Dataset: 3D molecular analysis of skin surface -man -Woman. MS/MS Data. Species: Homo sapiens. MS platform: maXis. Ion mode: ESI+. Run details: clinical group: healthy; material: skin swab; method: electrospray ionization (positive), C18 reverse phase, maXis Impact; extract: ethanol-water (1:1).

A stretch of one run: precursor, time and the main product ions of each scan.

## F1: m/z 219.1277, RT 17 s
M/Z	I(rel)
216.0305	48.1
204.0834	42.0
203.1039	51.9
203.0670	66.7
195.0772	55.6
191.1286	44.4
190.0874	67.9
190.0549	60.5
189.9668	53.1
187.9781	51.9
179.0323	64.2
177.0596	100.0
177.0072	61.7
176.1156	85.2
176.0575	69.1
175.0582	46.9
171.9915	43.2
161.0280	61.7
159.9928	50.6
157.1339	48.1
150.9746	60.5
147.1411	55.6
147.1122	44.4
140.9088	43.2
129.0023	59.3
128.0323	72.9
115.0352	61.7
110.0704	66.7

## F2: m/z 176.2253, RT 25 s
M/Z	I(rel)
171.1238	16.4
164.9745	15.6
161.0797	16.4
160.0780	35.5
159.9627	15.3
159.0748	58.0
156.8873	14.9
141.9597	15.6
141.1391	31.3
141.0942	19.8
139.8598	17.2
139.0937	24.4
138.1181	100.0
137.9695	17.6
131.0536	14.9
131.0013	17.2
129.1144	38.2
124.1115	15.6
120.1078	42.4
116.9728	19.5
114.0876	18.7
114.0727	16.0
113.0655	18.3
111.1042	22.1
110.0872	15.6
102.0882	19.5
98.0922	18.7
85.9974	14.9

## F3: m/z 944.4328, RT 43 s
M/Z	I(rel)
930.7411	89.7
789.8343	65.3
762.1531	55.1
735.0844	55.1
714.8540	67.3
700.4298	12.2
642.8200	95.9
528.3129	34.7
524.0908	63.2
404.8405	100.0
327.1111	83.7
188.0765	91.8

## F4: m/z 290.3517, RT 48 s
M/Z	I(rel)
274.0524	21.3
237.1205	29.4
228.0773	24.3
185.1600	29.4
161.1051	24.3
161.0546	35.3
160.1328	100.0
158.0010	5.9
143.0215	36.8
140.1024	16.9
114.0558	26.5
98.0962	25.7

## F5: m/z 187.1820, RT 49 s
M/Z	I(rel)
185.1085	29.9
181.0565	23.8
176.9010	35.4
173.7840	20.1
171.1030	29.3
170.8194	23.8
170.0646	22.6
147.9995	12.2
146.0604	100.0
145.9466	33.5
144.0776	46.9
144.0466	21.3
143.9630	17.1
143.0724	31.7
142.0641	26.2
140.1471	25.0
121.9640	14.6
119.0718	35.4
118.9633	21.9
118.0644	57.9
115.0560	38.4

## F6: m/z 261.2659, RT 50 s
M/Z	I(rel)
259.1663	46.0
244.1154	100.0
243.1276	50.6
243.0865	64.4
231.0740	32.2
218.2151	17.2
217.9683	49.4
199.1253	35.6
198.8698	6.9
198.1325	27.6
198.1129	98.8
194.9996	55.2
188.0652	37.9
183.0970	48.3
179.0378	55.2
178.9899	58.6
178.8728	36.8
177.0042	55.2
163.0428	43.7
141.0885	42.5
133.0980	37.9
132.1042	73.5
127.0055	56.3
120.0225	43.7
106.0209	43.7

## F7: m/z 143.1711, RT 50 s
M/Z	I(rel)
141.0720	33.8
131.9618	27.2
126.1079	22.8
125.0960	100.0
109.0624	27.2
97.1014	38.2

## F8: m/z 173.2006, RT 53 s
M/Z	I(rel)
171.0975	61.2
168.9699	67.2
159.0755	100.0
158.0007	62.7
157.0466	49.2
156.1005	70.2
152.9468	65.7
135.0054	91.1
134.0315	92.6
133.1001	67.2
131.0352	85.1
130.0236	73.2
122.0385	82.1
120.0355	71.7
109.0997	40.3

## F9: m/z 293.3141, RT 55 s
M/Z	I(rel)
291.1132	21.5
273.2129	26.4
271.1546	20.9
247.2053	9.2
247.1083	30.1
245.0077	33.1
238.9594	31.9
231.1195	24.5
218.8742	3.7
200.2473	3.1
189.9835	22.1
173.0503	21.5
165.1305	30.7
161.1328	22.1
160.9030	8.6
160.1324	100.0
160.0611	37.4
142.1162	40.5
135.0403	19.0
134.1170	25.8
124.1093	28.8
119.0848	23.9

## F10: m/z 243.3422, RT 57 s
M/Z	I(rel)
241.0246	39.8
237.0192	35.8
232.9653	39.8
229.1061	27.6
227.1945	30.9
225.0730	28.5
223.1962	27.6
223.0921	30.1
221.1556	43.9
218.1064	30.1
218.0447	43.1
212.1439	47.1
205.2052	43.1
201.1815	28.5
188.1694	25.2
186.0735	27.6
183.1724	29.3
183.0988	100.0
181.0510	35.0
175.9758	30.1
174.0174	35.0
173.0161	21.1
170.9754	49.6
168.0583	29.3
161.0443	48.8
146.1197	37.4
112.9512	36.6
110.9784	43.9

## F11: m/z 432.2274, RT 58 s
M/Z	I(rel)
417.2538	26.0
415.1834	36.5
408.0861	40.4
393.1946	36.5
387.2043	34.6
376.1988	29.8
372.0766	26.0
371.2249	28.9
370.0450	32.7
296.0978	15.4
295.0852	49.0
228.1162	42.3
225.0640	30.8
205.0969	37.5
188.0684	100.0

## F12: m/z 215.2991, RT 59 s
M/Z	I(rel)
213.1365	100.0
199.1479	66.0
193.0015	82.0
185.1004	90.0
183.0918	76.0
158.9654	86.0
132.1288	48.0
125.0978	78.0

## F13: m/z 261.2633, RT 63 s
M/Z	I(rel)
259.1211	36.5
245.1318	41.7
243.2257	32.2
243.0923	33.9
239.0174	26.1
223.1186	31.3
221.0339	29.6
215.1948	46.1
209.9611	30.4
208.0739	15.6
205.0624	25.2
198.1126	39.1
189.1256	37.4
187.9617	37.4
187.8853	5.2
177.0092	40.0
173.8728	32.2
173.1245	4.3
170.0034	45.2
160.0885	34.8
155.0679	50.4
149.0128	37.4
145.9632	33.9
143.1092	27.8
133.0106	42.6
132.1003	100.0
130.0508	44.3
82.0216	33.0

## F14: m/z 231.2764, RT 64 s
M/Z	I(rel)
229.2131	76.2
229.1487	44.0
229.1409	50.0
229.1274	44.0
229.1180	36.9
229.1084	38.1
229.0165	36.9
214.0285	40.5
211.1186	50.0
209.0708	52.4
197.0914	66.7
195.0713	39.3
191.9711	40.5
190.9593	45.2
184.1096	72.6
183.1110	100.0
174.2113	33.3
171.1311	39.3
162.9662	42.8
147.9409	48.8
146.9322	41.7
144.9598	94.1
142.9805	41.7
141.9356	45.2
136.0128	52.4
132.0986	59.5
116.0660	53.6
108.0194	52.4

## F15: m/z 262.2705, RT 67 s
M/Z	I(rel)
260.1723	55.2
245.0830	67.2
244.1124	77.6
243.2222	43.3
243.0298	52.3
228.8795	58.2
219.0588	37.3
205.0126	83.6
204.0205	73.2
201.1317	13.4
201.1091	74.6
199.1106	40.3
199.0881	68.7
195.0823	80.6
193.0062	79.1
192.0206	100.0
151.0036	61.2
144.0914	56.7
134.0128	14.9
132.1008	88.1

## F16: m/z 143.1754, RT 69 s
M/Z	I(rel)
141.0880	90.2
125.9578	49.2
125.0928	55.8
105.0679	100.0

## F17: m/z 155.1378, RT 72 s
M/Z	I(rel)
135.0400	75.4
124.0248	77.1
116.9531	57.4
116.0254	100.0
111.0201	100.0
97.0209	77.1
95.0863	83.6

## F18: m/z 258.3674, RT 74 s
M/Z	I(rel)
256.0968	71.9
244.1143	70.3
243.1670	59.4
229.2354	46.9
227.9958	17.2
219.9320	82.8
196.0568	42.2
168.1742	60.9
162.9487	100.0
132.1012	62.5
112.9850	56.2
112.0752	60.9
109.0623	48.4
98.0586	62.5

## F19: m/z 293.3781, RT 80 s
M/Z	I(rel)
278.1091	20.9
222.1125	29.1
221.1764	20.3
193.0622	29.7
190.9144	24.2
183.1078	32.4
171.1421	28.6
162.0611	26.4
160.1327	100.0
144.9243	18.1
123.0387	7.7

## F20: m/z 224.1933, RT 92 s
M/Z	I(rel)
207.0020	50.0
205.1937	44.2
204.9629	46.5
197.0081	47.7
193.0475	67.5
191.1838	36.1
187.1470	45.4
185.9784	29.1
182.9623	44.2
180.1337	48.8
167.0331	65.1
165.0868	100.0
163.0732	58.2
160.9962	76.8
151.1288	31.4
151.0358	53.5
141.9524	45.4
124.9730	60.5
113.9664	52.3
97.0661	81.4

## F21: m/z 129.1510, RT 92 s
M/Z	I(rel)
119.0174	100.0
111.9636	48.1
109.0665	100.0
90.5094	15.4

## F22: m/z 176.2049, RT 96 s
M/Z	I(rel)
170.9592	25.0
161.0261	39.6
158.1163	100.0
155.9759	34.5
150.8570	9.5
149.0563	36.2
141.0904	31.0
131.0122	34.5
129.1128	54.3
115.0358	42.2
102.0890	38.8

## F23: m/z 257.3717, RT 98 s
M/Z	I(rel)
255.2390	89.4
244.9261	59.6
243.0922	68.1
238.9803	93.6
223.0471	95.8
220.2003	76.6
218.8766	23.4
216.2087	63.8
197.0972	76.6
163.1492	76.6
151.0992	72.4
139.1122	100.0

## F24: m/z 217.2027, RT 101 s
M/Z	I(rel)
215.1508	66.7
183.1020	100.0
174.9870	85.2
154.0931	53.7
153.0894	70.4
143.0830	87.0
141.0480	77.8

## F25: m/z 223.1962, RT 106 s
M/Z	I(rel)
221.1877	10.2
221.0842	67.8
207.1419	72.9
204.0861	59.3
203.0271	66.1
199.0603	52.6
189.0900	81.4
184.9537	62.8
181.9836	93.2
180.1201	23.7
179.1147	78.0
178.9656	78.0
175.0265	61.0
156.9143	37.3
153.0204	67.8
145.0905	67.8
144.0032	71.2
141.9616	100.0
134.9429	49.2
133.9853	76.3
104.0405	64.4

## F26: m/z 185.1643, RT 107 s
M/Z	I(rel)
183.0978	100.0
183.0614	24.8
170.0575	28.4
167.1027	31.9
167.0661	30.5
165.0864	30.5
159.9672	27.7
155.0652	22.7
151.1015	30.5
145.9485	19.9
144.9454	17.0
143.9983	33.3
142.9757	7.8
141.9616	26.2
139.0768	19.9
136.9263	27.7
133.0264	24.8
131.0532	7.8
126.1030	13.5
125.9824	9.9
123.1133	29.8
123.0780	36.2
118.9520	36.2
97.9668	30.5
97.0619	31.2
92.0223	29.8
90.9280	9.2

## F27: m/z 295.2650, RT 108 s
M/Z	I(rel)
293.2392	66.0
278.0973	30.2
277.2129	16.7
257.0461	15.6
245.9795	19.1
245.0753	17.4
239.2416	15.6
235.1657	19.4
233.2198	14.6
232.0905	14.6
222.9399	16.7
221.1164	18.8
203.9751	16.7
181.1254	14.6
176.9772	18.8
166.0840	37.5
164.1367	18.4
160.1321	100.0
142.1181	18.1
139.0375	19.8
137.0963	16.0
136.0870	17.0
134.9404	20.8
132.0460	14.6
123.9626	19.1
120.0792	16.7
103.0523	14.2
91.0058	18.4

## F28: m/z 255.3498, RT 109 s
M/Z	I(rel)
253.1782	83.6
253.1528	78.7
237.2238	63.9
237.1502	77.1
235.0528	52.4
215.0164	49.2
213.0804	72.1
211.0376	62.3
210.8728	75.4
204.9652	100.0
202.1150	44.3
199.0994	80.3
195.9895	45.9
191.0293	73.8
173.0025	27.9
171.1337	70.5
167.2178	72.1
146.9888	52.4
135.1138	62.3
134.9982	65.6
119.0844	63.9
112.0286	93.5

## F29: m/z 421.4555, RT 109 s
M/Z	I(rel)
405.2078	44.1
364.0739	43.0
346.0551	45.2
336.1803	39.8
319.0379	62.4
305.0177	32.3
294.1689	44.1
293.1732	40.9
292.0907	38.7
291.0834	100.0
291.0306	55.9
274.1172	34.4
233.1104	29.0
223.0915	34.4
199.1359	43.0
139.0346	15.1

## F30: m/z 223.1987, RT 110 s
M/Z	I(rel)
209.0967	84.9
207.0616	90.5
205.1533	50.9
203.0327	75.5
189.1226	43.4
188.1497	79.2
181.0719	62.3
177.0513	86.8
145.9269	92.4
137.0591	83.0
129.1015	88.7
121.0599	30.2
118.8414	52.8
113.9661	100.0
